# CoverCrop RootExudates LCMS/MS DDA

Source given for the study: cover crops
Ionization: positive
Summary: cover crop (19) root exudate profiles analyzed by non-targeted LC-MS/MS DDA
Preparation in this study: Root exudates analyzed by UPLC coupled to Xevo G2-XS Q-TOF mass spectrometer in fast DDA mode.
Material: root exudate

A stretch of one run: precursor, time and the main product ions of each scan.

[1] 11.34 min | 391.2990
<pre>
123.0911,100
346.2499,87
253.1446,61
333.2307,57
250.0972,56
331.2632,56
236.2103,48
245.0796,46
374.3561,46
292.1755,44
351.2703,43
203.1030,39
247.0484,39
305.2494,39
310.0520,39
312.2054,39
249.2428,37
262.1764,37
287.1726,37
293.0763,37
333.2685,37
342.2295,37
203.9942,35
310.1710,35
89.0604,33
334.2379,33
348.2949,33
</pre>

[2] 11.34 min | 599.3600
<pre>
421.2410,100
509.8618,77
521.9247,77
371.3071,50
114.0712,49
117.0908,43
590.3323,38
564.3578,37
157.0653,34
256.9623,34
572.6964,34
432.1638,33
457.2923,33
177.0839,32
403.2607,32
464.1286,30
533.6064,30
207.0652,29
288.1320,29
577.3666,29
432.1520,29
119.0984,28
248.1173,28
367.2837,28
498.3449,28
</pre>

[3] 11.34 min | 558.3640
<pre>
117.0923,100
175.1297,66
475.1950,65
317.0266,55
501.2363,47
279.0262,45
59.0505,42
361.1468,42
522.3592,40
252.0782,38
322.0107,38
214.9770,36
401.2490,36
548.5212,36
343.3019,35
360.2141,35
203.0932,33
275.1674,33
288.8296,33
300.7786,33
101.0618,32
267.2007,32
359.9985,32
433.9436,32
242.1849,31
431.0924,31
488.3678,31
233.1453,29
</pre>

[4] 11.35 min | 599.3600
<pre>
233.1796,100
533.3389,96
136.0943,95
469.2612,76
558.3450,71
175.1369,59
587.0576,58
117.0896,54
543.1978,53
583.9810,53
553.2877,51
495.9164,47
471.1855,45
499.2556,41
483.2602,34
500.3104,34
577.3615,34
89.0625,33
195.1491,33
234.2205,32
581.3205,32
585.3949,32
590.3358,32
241.1574,30
317.1836,30
387.2271,30
125.1308,29
437.4646,29
</pre>

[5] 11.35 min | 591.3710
<pre>
175.1370,100
135.1246,80
</pre>

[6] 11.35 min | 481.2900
<pre>
133.0871,100
399.3065,48
418.3956,38
426.4551,31
441.2925,30
163.0863,25
319.1658,24
161.1330,23
159.0690,21
268.1657,21
441.3141,21
311.2299,19
417.3336,19
177.1083,18
185.1273,18
248.0878,18
310.1117,18
441.2487,18
273.1686,17
227.1205,17
407.3330,17
89.0592,16
117.0848,16
207.0269,16
147.0828,15
298.0708,15
319.1562,15
320.1648,15
</pre>

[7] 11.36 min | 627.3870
<pre>
627.3813,100
133.0971,48
415.2484,46
133.0874,42
515.3057,36
591.3802,27
539.8112,25
89.0567,24
424.2646,22
175.9561,22
307.2135,19
291.2280,19
415.2688,18
450.7683,17
610.4000,17
453.2305,16
145.1222,15
588.3391,15
422.9319,15
511.3218,14
144.0771,14
447.2634,13
521.2197,13
237.0760,13
385.1676,13
609.3800,13
295.1327,12
437.2751,12
</pre>

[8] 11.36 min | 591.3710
<pre>
591.3896,100
591.4451,3
590.4471,1
</pre>

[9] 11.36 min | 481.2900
<pre>
133.0904,100
315.2088,43
89.0620,43
255.2055,41
424.2296,38
441.3048,37
217.1564,36
419.8459,31
181.0500,27
321.1824,25
303.1589,22
174.1341,21
320.1776,21
93.0701,19
185.1258,19
318.1521,19
354.2041,19
169.0442,18
251.0893,18
156.1755,16
206.0408,16
263.0750,16
355.2061,16
136.0763,15
337.2169,14
156.0397,14
338.2417,14
341.1140,14
</pre>

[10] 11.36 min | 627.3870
<pre>
415.2677,100
415.2528,98
133.0928,49
133.0876,27
177.1085,24
59.0514,24
195.1152,24
603.9155,21
245.9763,20
177.1159,19
379.2502,19
211.1411,15
591.8859,15
117.0937,15
325.1931,15
414.2313,15
502.2511,14
286.2798,14
327.2098,14
398.2625,14
523.1628,14
619.3864,14
277.0721,13
610.5669,13
139.0772,13
517.3216,13
131.0697,12
467.0971,12
</pre>

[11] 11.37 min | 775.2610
<pre>
775.2648,100
546.7028,30
746.4743,12
169.1964,11
644.7883,10
726.9194,9
385.7783,8
556.1791,8
618.2225,8
746.3767,8
759.5722,8
765.5076,8
166.0269,8
605.9069,8
512.3109,7
740.4951,7
125.1398,7
526.2692,7
548.3269,7
730.4558,7
230.1319,6
368.9451,6
577.2786,6
513.4081,6
530.9064,6
152.1189,6
133.0911,6
205.1642,6
</pre>

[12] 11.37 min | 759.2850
<pre>
547.3284,100
504.8737,39
89.0583,30
453.2909,30
566.9490,27
684.4567,27
685.4340,27
133.0845,24
465.5170,24
737.4183,24
503.1045,23
574.4779,23
237.1627,22
189.1470,22
285.9119,22
498.2711,22
502.9273,22
529.3243,22
239.0919,21
535.8204,21
622.3327,21
278.2108,20
715.5948,20
271.1535,19
354.1949,19
603.8755,19
616.3718,19
674.4089,19
</pre>

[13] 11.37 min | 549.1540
<pre>
396.9871,100
251.1478,96
267.0916,94
170.1013,60
187.0079,60
189.1512,56
293.1973,54
331.2043,54
251.1614,52
379.7373,52
435.2452,52
464.1400,50
522.2716,50
117.0895,48
204.1191,46
520.2845,46
220.0875,44
244.1373,44
252.1492,44
406.0481,44
527.3198,44
118.0964,42
192.9422,42
254.9781,42
288.8528,42
463.3399,42
262.1444,40
457.3039,40
</pre>

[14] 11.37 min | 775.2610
<pre>
775.2647,100
759.5701,49
735.0513,30
444.2054,29
374.1954,26
694.2770,23
719.2838,23
669.3912,22
412.2814,21
498.3424,21
677.3557,21
757.4559,21
253.8139,20
693.2635,19
703.2727,19
761.4893,19
739.4663,18
147.0100,17
589.4239,17
87.0421,16
147.0925,16
350.2379,16
615.3046,16
659.3237,16
510.0150,15
589.8039,15
</pre>

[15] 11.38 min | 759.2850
<pre>
759.2945,100
547.3415,6
133.0842,4
556.7537,4
645.4528,4
405.2078,4
660.4960,4
516.4147,4
629.5616,3
701.4292,3
674.2986,3
599.3909,3
625.3904,3
549.8541,3
742.4441,3
693.7205,3
130.0509,3
649.5006,2
711.3687,2
175.0934,2
548.2307,2
501.3149,2
531.3007,2
604.3550,2
712.3406,2
741.5314,2
89.0602,2
161.1264,2
</pre>

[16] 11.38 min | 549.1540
<pre>
251.1444,100
216.1460,58
391.2519,44
252.1452,38
109.1065,37
508.2989,33
333.2475,31
509.1229,31
306.2336,31
455.3411,31
276.1466,28
83.0847,27
468.2676,27
223.1338,26
149.1358,25
291.1533,25
291.1858,25
490.4882,25
299.0399,24
393.2830,24
222.1408,23
339.0960,23
427.7051,23
129.0895,22
425.2660,22
530.3713,22
112.1076,21
177.1089,21
</pre>

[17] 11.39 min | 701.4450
<pre>
656.2927,100
205.1642,85
315.2097,72
610.8495,65
229.0304,55
667.7059,55
655.3628,53
159.1401,50
177.1205,50
537.2895,50
669.0786,47
258.1127,43
666.1852,42
405.1223,40
435.2552,40
496.3273,40
602.0539,40
425.9675,38
461.2521,37
166.1192,35
362.1519,35
433.3636,35
501.3577,35
508.6820,35
561.1602,35
619.1245,35
652.3788,35
661.3417,35
</pre>

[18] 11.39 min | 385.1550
<pre>
313.1978,100
107.0542,80
213.2041,80
345.2338,80
330.1598,76
165.0556,71
367.2135,71
280.2441,67
367.3244,61
249.0698,57
183.0871,53
215.1371,49
253.0786,49
121.0895,45
143.0851,45
204.1784,45
217.1032,45
179.1056,43
199.0817,43
205.0886,43
232.1247,43
304.1161,43
309.0334,43
344.2294,41
119.0918,39
255.0761,39
116.0297,37
239.1470,37
</pre>

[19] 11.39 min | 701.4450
<pre>
701.4504,100
237.1582,7
503.3133,5
542.1245,5
651.4617,5
333.1765,4
620.4404,3
652.0861,3
469.0378,3
115.0767,3
329.9768,3
683.6209,3
371.1020,3
681.1661,3
684.4154,3
314.9421,2
674.8376,2
119.0438,2
159.1060,2
334.2450,2
354.9032,2
385.1817,2
392.2455,2
453.7188,2
470.4286,2
505.0038,2
577.0566,2
635.4200,2
</pre>

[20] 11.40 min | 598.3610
<pre>
543.2007,100
283.1814,66
256.2357,59
300.9320,58
471.1823,54
401.2428,47
116.0897,46
439.1583,46
132.0824,45
210.1562,43
227.0465,43
499.2362,43
524.2195,43
580.3599,43
470.7498,42
483.3852,41
170.0871,39
558.2463,39
414.2509,38
508.4023,38
239.0559,37
368.1317,37
524.2894,37
99.0794,36
103.0780,36
127.1123,36
221.0192,36
368.6624,36
</pre>

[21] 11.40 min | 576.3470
<pre>
89.0659,100
547.8669,98
308.1252,90
558.4521,74
251.1032,72
477.2770,62
519.2604,59
514.3802,53
312.2450,52
473.2549,50
518.3880,48
545.3224,48
437.2453,47
291.1909,43
375.2036,43
516.8505,43
80.9480,41
123.1140,41
205.1492,40
482.3255,40
249.2347,38
355.2852,38
516.2493,38
108.0959,36
149.0350,36
210.0900,36
249.1238,36
315.0898,36
</pre>

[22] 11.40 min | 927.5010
<pre>
927.4905,100
848.9392,8
925.2897,6
629.0247,5
910.6147,5
471.3530,4
548.8741,3
677.8701,3
910.5278,3
593.4349,3
57.0352,3
840.3281,3
886.4310,3
709.7502,3
844.9905,3
885.2446,3
516.9987,3
494.0031,3
680.9726,3
749.4528,3
798.4551,3
805.9883,3
135.0805,2
506.2368,2
178.9551,2
219.8912,2
794.5748,2
867.4390,2
</pre>

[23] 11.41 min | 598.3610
<pre>
448.2416,100
115.0790,70
219.2120,60
146.1125,46
316.9513,32
471.8340,32
172.1046,31
565.6378,31
516.2514,30
264.0995,29
434.6991,29
447.5464,29
580.2993,29
101.0921,28
120.9819,28
163.0711,28
191.1313,28
394.2197,28
525.0016,28
563.4274,28
115.0688,26
235.1185,26
303.1013,26
370.3613,26
103.0388,25
219.1199,25
272.8489,25
405.0273,25
</pre>

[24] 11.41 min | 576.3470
<pre>
385.1990,100
547.3793,74
476.2377,45
417.1912,41
123.0833,40
447.3181,40
175.1483,37
126.0510,36
470.9234,34
181.0784,33
196.9177,33
278.0342,33
385.3379,33
452.1580,33
525.8719,33
371.1599,31
292.1759,29
343.7899,29
228.0658,27
292.1551,27
536.2278,27
547.8637,27
571.1587,27
171.0121,26
283.1631,26
404.3470,26
419.0087,26
533.3367,26
</pre>

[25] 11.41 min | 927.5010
<pre>
927.4990,100
795.5577,4
413.1820,3
505.0559,3
843.4776,3
753.5192,2
568.6869,2
640.9196,2
906.2535,2
750.7491,2
337.1381,2
831.1979,2
905.0772,2
386.9071,2
484.2647,2
607.3521,2
738.3954,2
882.9556,2
898.0536,2
919.5305,2
440.2708,2
463.9125,2
530.7867,1
649.3388,1
807.5478,1
840.5262,1
840.8228,1
848.8156,1
</pre>

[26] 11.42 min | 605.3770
<pre>
605.3771,100
413.2914,12
302.0827,12
162.1238,10
333.2781,8
506.3115,8
576.8680,8
424.2573,6
224.2357,6
147.1117,5
569.3906,5
534.3013,5
117.0596,4
345.2443,4
541.3489,4
381.2453,4
112.1136,4
146.1019,4
339.3525,4
420.3563,4
481.4533,4
596.9407,4
386.7986,4
544.2224,4
173.1207,4
241.1392,4
374.1206,4
435.3178,4
</pre>

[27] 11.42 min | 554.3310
<pre>
261.0558,100
450.7477,100
525.3350,87
175.1001,68
309.2741,63
536.2250,59
493.9486,49
528.1925,48
277.1783,43
185.0425,39
358.1182,39
510.9630,37
454.2668,36
88.9985,35
265.1586,35
449.3003,35
530.1786,35
321.1485,33
344.2073,31
401.0378,31
497.8761,31
275.1140,29
455.2717,29
458.9238,29
507.3056,29
511.3004,29
99.0814,28
261.1593,28
</pre>

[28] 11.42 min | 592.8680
<pre>
575.3931,100
299.0920,87
429.2547,59
131.0727,56
240.1995,49
213.1101,48
89.0624,44
189.1299,44
377.1635,44
313.2805,41
401.7000,39
439.1147,39
504.3239,39
133.9877,38
444.9337,38
503.7539,38
266.0945,36
354.3372,36
302.8139,34
345.2103,34
457.0676,34
553.3249,34
575.2579,34
169.0736,33
198.9638,33
553.2849,33
</pre>

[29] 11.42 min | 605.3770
<pre>
605.3859,100
412.2614,5
515.0280,5
405.2398,4
325.1450,4
373.1557,3
398.7666,3
173.1063,3
210.1365,3
443.2025,3
189.1436,3
549.3647,3
380.2505,3
494.9886,3
547.3202,3
355.7293,3
438.3359,3
564.3050,3
455.2216,2
267.1683,2
325.2792,2
428.2835,2
490.2883,2
562.3831,2
260.1760,2
427.8838,2
551.3341,2
</pre>

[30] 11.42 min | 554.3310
<pre>
213.0906,100
309.2862,89
510.4361,88
513.3465,86
376.2739,74
474.2325,67
443.2517,60
332.2083,56
525.3569,53
243.1506,49
386.1988,47
294.7026,46
218.1882,44
525.3395,44
333.8566,42
363.2312,42
381.1136,42
471.0145,42
118.1002,40
536.2562,40
443.2311,39
483.8904,37
500.3382,37
551.4095,37
133.1022,35
204.1828,35
401.2222,35
455.2628,35
</pre>

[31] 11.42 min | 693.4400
<pre>
635.4055,100
670.7665,98
562.8725,89
675.4214,87
101.0962,80
349.1982,73
669.0552,73
213.1634,67
674.7372,67
329.2470,64
177.0258,62
350.7125,62
59.0475,56
568.3424,56
634.8185,56
638.8063,56
671.3971,56
250.1738,53
365.2512,53
481.2658,53
519.3096,53
564.3606,53
638.4006,53
271.1661,51
298.2421,51
631.2928,51
386.6930,49
677.3588,49
</pre>

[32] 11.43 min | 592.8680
<pre>
534.3463,100
575.3513,97
177.0268,89
576.3226,87
582.7478,87
471.3246,79
473.8883,79
562.3557,79
382.2056,76
178.1212,71
117.0958,68
175.1324,66
413.3723,66
589.7262,66
463.4788,63
576.5500,63
133.0852,58
305.0433,58
263.9939,55
362.3363,55
465.3075,55
473.3684,55
489.1795,55
568.0036,55
127.1119,53
357.1704,53
480.1061,53
506.8018,53
</pre>

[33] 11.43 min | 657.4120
<pre>
184.0759,100
652.2404,39
184.0846,31
440.2904,21
511.2570,19
638.3765,19
177.1151,17
423.3216,16
621.4354,15
495.8260,14
515.3419,14
577.8167,14
589.8848,14
223.8921,13
382.6631,13
86.0974,12
569.2631,12
310.0583,12
555.8384,12
630.0328,12
490.2599,11
307.8512,11
525.7050,11
625.6495,11
202.1335,10
361.2322,10
441.2958,10
459.2859,10
</pre>

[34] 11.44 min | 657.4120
<pre>
657.4081,100
184.0733,53
163.0343,7
108.0860,7
525.8508,6
319.2252,6
117.0897,5
569.5541,5
570.6555,5
539.1307,5
612.0988,4
226.9475,4
563.5355,4
616.3573,4
630.4236,4
186.9996,4
570.3646,4
312.0250,4
589.4212,4
625.3681,4
227.1461,4
89.0585,4
117.0966,4
244.1062,4
382.1185,4
487.2446,4
506.7350,4
648.2984,4
</pre>

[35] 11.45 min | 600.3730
<pre>
600.3808,100
555.8489,99
554.3466,80
557.3065,49
145.1218,47
59.0493,37
215.1429,35
309.2093,34
563.5928,34
578.3462,33
214.8021,32
571.3657,30
399.2167,30
129.9914,27
244.1620,27
323.1911,27
577.3077,26
131.1035,25
428.2299,25
511.3352,25
401.1253,23
195.1034,22
496.3488,22
140.0743,21
147.0805,21
173.1302,21
239.1379,21
296.0092,21
</pre>

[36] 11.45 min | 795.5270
<pre>
313.2773,100
428.7825,93
769.4941,93
339.2560,89
509.1878,85
352.7587,80
302.7092,72
739.6666,67
764.9755,63
763.1094,61
582.3674,59
751.2635,57
147.1173,54
217.1848,54
508.2997,54
335.2230,52
343.2130,52
470.1440,52
617.3409,52
467.4931,46
472.9327,41
654.4131,41
660.4194,41
710.4741,41
713.3672,41
233.1858,39
377.7543,39
589.3284,39
</pre>

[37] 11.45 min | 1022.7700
<pre>
1022.7648,100
175.1339,20
233.1928,10
175.1445,9
889.1918,8
233.1784,7
653.6456,6
289.2115,6
523.3906,6
291.2210,6
871.6384,5
465.3442,5
117.0919,5
678.9622,5
407.2940,5
814.6061,4
670.8622,3
721.2726,3
982.9514,3
290.2047,3
350.2578,3
647.3376,3
115.0760,3
276.2194,3
488.3684,3
582.4069,3
845.5500,3
908.9181,3
</pre>

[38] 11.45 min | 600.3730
<pre>
600.3738,100
571.1127,79
540.3289,64
540.7684,58
554.3398,51
208.1383,47
333.0974,46
183.1055,42
518.0013,42
467.1976,40
71.0851,39
176.1261,39
291.2108,39
129.0039,38
396.1905,38
563.3304,38
117.0503,36
557.3503,36
213.1028,35
554.8020,35
131.1081,33
401.1957,33
497.2274,33
</pre>

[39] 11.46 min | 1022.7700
<pre>
117.0916,100
175.1443,96
117.0860,93
407.3004,65
115.0781,60
291.2190,57
177.1200,52
1005.7149,51
233.1759,48
350.2639,47
175.1285,45
466.3548,45
714.7219,37
590.8146,34
349.2525,33
177.1532,31
1015.2834,23
687.7939,23
963.9932,22
117.0996,20
586.5250,19
961.7548,19
1006.3329,19
234.1751,17
268.1121,17
960.4728,17
1006.7308,17
252.1541,16
</pre>

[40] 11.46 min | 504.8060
<pre>
464.3593,100
117.0889,94
418.3906,88
223.2203,80
134.0374,71
252.1989,71
174.9386,69
281.2038,69
87.0478,67
310.2035,65
468.2202,65
133.0798,61
486.3536,61
130.0995,59
266.1674,57
71.0859,55
269.1569,53
309.1828,53
317.0508,51
375.2663,51
424.1253,51
299.0278,49
322.2439,49
377.2979,49
435.3969,49
463.2694,49
159.1187,47
234.1751,47
</pre>

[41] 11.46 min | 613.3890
<pre>
473.3373,100
161.0796,95
133.0916,90
139.0816,90
191.1272,80
300.2085,80
177.1147,76
436.4845,73
549.3647,71
203.1676,68
117.0907,66
287.1327,63
514.4122,63
577.4991,63
267.1847,61
308.1163,61
483.8360,61
135.0876,59
342.9394,59
447.2697,59
294.1048,56
320.2253,56
348.2606,56
193.1258,54
262.9684,54
366.2224,54
418.8970,54
609.0707,54
</pre>

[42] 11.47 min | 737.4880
<pre>
719.4830,100
193.0973,66
448.8507,54
678.4860,43
613.3518,40
245.1344,38
683.5148,35
267.1685,34
554.2654,31
191.1313,30
480.5768,30
656.1356,30
720.4516,30
229.0582,29
379.2697,29
639.9518,28
595.8693,27
397.2590,26
571.2076,26
599.0240,23
426.1418,22
497.9947,22
607.6660,22
717.4866,22
237.1457,21
273.2133,21
543.1807,21
642.2980,21
</pre>

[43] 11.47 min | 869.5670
<pre>
869.5558,100
782.0409,9
685.1449,5
827.8996,5
669.8336,4
793.9610,4
802.0449,4
788.0596,3
832.5479,3
567.4388,3
107.9684,3
834.6586,3
852.4159,3
306.1172,3
756.3881,3
354.1923,3
825.3276,3
189.0969,3
447.3699,3
635.9515,3
808.5345,3
811.9239,3
828.1412,3
132.1013,2
529.2639,2
563.3337,2
590.3487,2
644.2811,2
</pre>

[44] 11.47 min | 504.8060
<pre>
497.6040,100
195.1092,74
83.0835,72
313.3075,58
340.7593,58
308.2492,46
295.9661,45
211.1216,42
324.2979,40
298.1814,38
495.4341,38
280.1676,35
322.1467,35
357.3070,32
465.3406,32
494.3644,32
87.0497,29
215.1027,29
293.1582,29
177.0956,28
133.0837,27
181.0549,27
210.1098,27
333.1167,27
424.2575,27
81.0677,26
</pre>

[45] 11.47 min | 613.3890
<pre>
222.1617,100
112.1109,84
568.3795,74
157.1110,58
366.2298,48
388.7406,42
403.2401,40
240.1462,37
595.3840,37
295.0003,36
193.1351,35
382.0885,35
431.6817,35
315.2060,33
270.0609,31
463.3028,31
108.0891,30
484.3699,30
491.7466,30
579.5766,30
89.0553,29
244.1566,29
448.3889,29
524.4697,29
571.3951,29
586.3182,29
189.1886,28
</pre>

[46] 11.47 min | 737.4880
<pre>
737.4977,100
122.0642,8
551.1464,5
283.2112,3
612.6481,3
692.2786,3
509.3719,2
700.4792,2
103.0731,2
698.2822,2
645.2708,2
676.8199,2
502.2363,1
595.8726,1
648.3263,1
490.2847,1
719.5514,1
639.8397,1
656.1693,1
656.9460,1
441.1709,1
483.3829,1
302.7024,1
565.3380,1
619.7085,1
103.0395,1
249.1490,1
459.2007,1
</pre>

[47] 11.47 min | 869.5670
<pre>
869.5604,100
788.9399,5
679.4291,4
819.0237,4
802.4054,4
701.3797,4
157.1013,4
166.1315,3
811.4390,3
498.2551,3
852.5593,3
470.1957,3
531.7260,3
602.0422,3
301.6812,3
467.2647,3
626.2463,3
272.8723,3
737.5330,3
834.5874,3
788.9841,3
478.3363,2
339.3218,2
431.2437,2
472.3439,2
510.7885,2
703.0533,2
777.5474,2
</pre>

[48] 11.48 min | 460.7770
<pre>
122.9588,100
421.2715,80
288.1089,57
346.1529,57
390.2593,50
165.0161,48
301.1264,43
303.2399,42
329.1570,40
448.0993,40
149.1405,37
257.1305,37
365.2464,37
89.0572,35
223.1148,35
259.1605,35
292.1105,35
319.2009,35
341.2529,35
357.1582,35
149.1335,35
72.0821,33
87.0468,33
125.0992,33
255.1464,33
321.1360,33
372.2719,33
453.9666,33
</pre>

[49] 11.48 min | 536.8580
<pre>
414.8081,100
237.1668,97
444.3377,67
490.2965,55
491.3943,55
463.2431,50
117.0896,49
479.3072,49
346.2053,42
178.0912,37
259.1325,36
476.4103,36
491.3665,32
312.2512,31
360.2831,31
439.3398,30
414.7944,29
217.1859,28
</pre>

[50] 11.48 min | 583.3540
<pre>
133.0866,100
526.3035,76
371.2244,66
395.1834,22
292.8646,20
371.2376,20
207.1158,19
273.1678,17
278.1981,16
166.0619,16
575.9984,16
542.3083,15
479.9751,15
283.1799,14
574.0661,14
439.6898,13
89.0633,13
549.8225,13
250.0056,12
438.2798,11
555.3544,11
417.2477,11
522.8472,11
316.2221,11
481.2554,11
109.0991,10
547.3715,10
80.9411,10
</pre>

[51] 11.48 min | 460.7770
<pre>
207.1112,100
374.6859,43
335.8218,35
149.0998,31
255.2134,28
425.3205,28
286.0279,26
318.1806,26
397.3507,26
442.2594,26
235.1760,25
420.2562,24
247.1606,23
443.3532,23
334.1582,22
389.2155,22
95.0988,21
135.1200,21
217.0972,21
407.3235,21
133.1010,20
343.6990,20
375.1992,20
128.0779,19
150.0813,19
245.0764,19
250.2396,19
378.2869,19
</pre>
